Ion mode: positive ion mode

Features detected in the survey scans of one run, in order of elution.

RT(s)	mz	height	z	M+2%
520	112.966	2.0e1	-	-
520	117.966	1.2e1	-	-
521	186.963	5.2e1	-	-
521	143.960	1.3e1	-	-
521	101.073	7.1e0	-	-
522	111.981	2.3e1	-	-
522	100.511	2.3e1	-	-
522	258.896	1.2e1	-	-
522	113.017	1.1e1	-	-
522	186.958	3.9e1	-	-
522	275.898	8.1e0	-	-
522	139.021	7.9e0	-	-
523	241.887	1.9e1	-	-
523	112.960	1.5e1	-	-
524	139.989	2.5e1	-	-
524	102.015	7.5e0	-	-
525	112.519	1.0e1	-	-
525	142.958	7.2e0	-	-
525	102.091	1.4e1	-	-
526	154.995	2.9e1	-	-
527	110.019	4.1e1	-	-
527	185.981	1.0e1	-	-
527	186.957	4.9e1	-	-
528	145.931	1.5e1	-	-
529	159.965	1.6e1	-	-
529	303.888	1.4e1	-	-
529	176.979	8.1e0	-	-
530	115.966	2.5e1	-	-
530	184.984	1.7e1	-	-
530	101.509	7.1e0	-	-
530	169.981	1.7e1	-	-
531	100.511	2.7e1	-	-
531	143.968	1.7e1	-	-
531	201.015	1.0e1	-	-
531	115.969	2.4e1	-	-
531	112.519	1.0e1	-	-
532	114.973	1.1e1	-	-
532	102.013	7.1e0	-	-
532	111.521	2.1e1	-	-
533	182.992	1.9e1	-	-
534	143.963	2.0e1	-	-
535	171.998	1.4e1	-	-
535	140.993	8.1e0	-	-
535	112.960	1.6e1	-	-
536	127.973	7.1e0	-	-
537	275.213	8.1e0	-	-
537	139.990	2.5e1	-	-
538	100.015	1.1e1	-	-
538	186.962	4.7e1	-	-
538	143.963	1.7e1	-	-
538	201.014	1.2e1	-	-
539	159.968	1.8e1	-	-
540	158.003	1.7e1	-	-
540	124.962	7.1e0	-	-
540	100.509	2.7e1	-	-
540	258.891	1.3e1	-	-
541	154.996	2.7e1	-	-
542	112.519	1.5e1	-	-
542	100.011	8.9e0	-	-
544	102.091	1.5e1	-	-
544	386.191	9.1e0	-	-
544	474.251	4.5e1	-	-
544	121.066	3.4e1	-	-
544	112.513	7.1e0	-	-
545	404.216	4.1e1	-	-
545	102.095	1.6e1	-	-
545	171.999	1.1e1	-	-
545	434.245	9.1e0	-	-
546	474.258	5.0e1	-	-
546	110.021	2.7e1	-	-
546	259.894	9.4e0	-	-
547	433.252	5.7e1	-	-
547	159.966	1.9e1	-	-
547	146.976	7.1e0	-	-
548	122.067	7.1e0	-	-
549	281.112	1.9e1	-	-
549	184.982	1.4e1	-	-
549	114.972	1.3e1	-	-
549	487.108	1.3e1	-	-
549	474.252	3.3e1	-	-
549	113.016	1.0e1	-	-
553	241.886	2.3e1	-	-
553	110.019	3.5e1	-	-
553	171.997	1.2e1	-	-
553	102.021	8.1e0	-	-
554	117.958	1.2e1	-	-
554	130.010	1.0e1	-	-
554	138.982	7.1e0	-	-
555	113.024	8.1e0	-	-
555	158.004	1.5e1	-	-
556	159.971	1.7e1	-	-
556	112.960	1.6e1	-	-
556	149.954	9.6e0	-	-
556	185.987	7.5e0	-	-
557	112.019	5.1e1	-	-
557	184.989	1.9e1	-	-
557	113.018	1.3e1	-	-
557	145.932	1.3e1	-	-
557	154.997	2.9e1	-	-
557	139.991	2.8e1	-	-
557	140.995	1.1e1	-	-
558	111.982	2.1e1	-	-
559	115.967	2.7e1	-	-
559	102.094	1.3e1	-	-
560	169.977	1.6e1	-	-
560	258.886	1.1e1	-	-
560	144.991	9.1e0	-	-
560	112.958	1.6e1	-	-
561	142.980	8.1e0	-	-
561	143.962	1.9e1	-	-
562	130.969	5.8e1	-	-
562	201.011	1.4e1	-	-
564	130.971	5.7e1	-	-
564	100.510	2.7e1	-	-
564	111.986	2.3e1	-	-
564	111.521	1.9e1	-	-
564	165.986	9.1e0	-	-
565	112.518	1.2e1	-	-
566	143.962	1.7e1	-	-
566	113.012	1.2e1	-	-
566	114.973	9.3e0	-	-
566	156.968	8.9e0	-	-
567	145.935	1.2e1	-	-
567	126.958	9.1e0	-	-
568	159.963	1.7e1	-	-
569	111.520	2.5e1	-	-
569	184.987	2.2e1	-	-
569	112.956	1.2e1	-	-
569	102.091	1.1e1	-	-
570	241.888	2.1e1	-	-
570	110.020	3.4e1	-	-
570	111.982	2.1e1	-	-
571	115.965	2.4e1	-	-
571	199.991	1.1e1	-	-
572	201.004	9.1e0	-	-
572	112.962	2.2e1	-	-
573	141.000	1.7e1	-	-
574	100.015	8.1e0	-	-
575	176.977	8.6e0	-	-
575	124.965	7.1e0	-	-
576	159.965	1.1e1	-	-
576	199.995	8.1e0	-	-
576	126.957	8.1e0	-	-
578	143.965	1.8e1	-	-
578	303.879	7.1e0	-	-
579	115.969	2.5e1	-	-
579	111.983	2.1e1	-	-
580	158.006	1.7e1	-	-
580	138.982	7.1e0	-	-
582	114.973	1.2e1	-	-
582	140.998	1.1e1	-	-
583	184.983	2.1e1	-	-
583	137.989	1.1e1	-	-
583	158.002	1.8e1	-	-
583	303.897	8.1e0	-	-
584	113.017	1.8e1	-	-
585	128.955	4.7e1	-	-
585	154.997	3.0e1	-	-
585	110.020	3.0e1	-	-
586	112.962	1.7e1	-	-
586	101.072	1.0e1	-	-
587	112.519	1.3e1	-	-
587	102.093	1.1e1	-	-
588	139.989	2.6e1	-	-
588	184.987	2.0e1	-	-
588	117.939	8.1e0	-	-
589	201.005	9.1e0	-	-
590	169.979	1.4e1	-	-
591	130.970	5.3e1	-	-
591	111.985	2.3e1	-	-
592	110.018	3.1e1	-	-
592	125.967	9.1e0	-	-
592	183.082	2.6e1	-	-
593	101.012	7.9e0	-	-
593	183.087	2.2e1	-	-
594	156.982	1.1e1	-	-
594	144.989	8.1e0	-	-
594	241.888	2.1e1	-	-
594	159.971	1.3e1	-	-
595	186.961	5.1e1	-	-
595	184.985	2.3e1	-	-
595	143.964	1.9e1	-	-
595	182.983	2.7e1	-	-
597	140.993	1.2e1	-	-
598	130.009	8.1e0	-	-
598	101.510	7.1e0	-	-
599	100.510	2.8e1	-	-
599	111.520	2.0e1	-	-
599	126.960	8.1e0	-	-
600	186.958	4.5e1	-	-
600	139.991	3.1e1	-	-
601	184.989	1.5e1	-	-
601	112.963	1.5e1	-	-
602	460.278	2.2e1	-	-
602	158.008	1.4e1	-	-
604	102.014	9.1e0	-	-
604	140.963	7.1e0	-	-
604	241.890	2.3e1	-	-
604	258.892	1.9e1	-	-
605	182.990	1.9e1	-	-
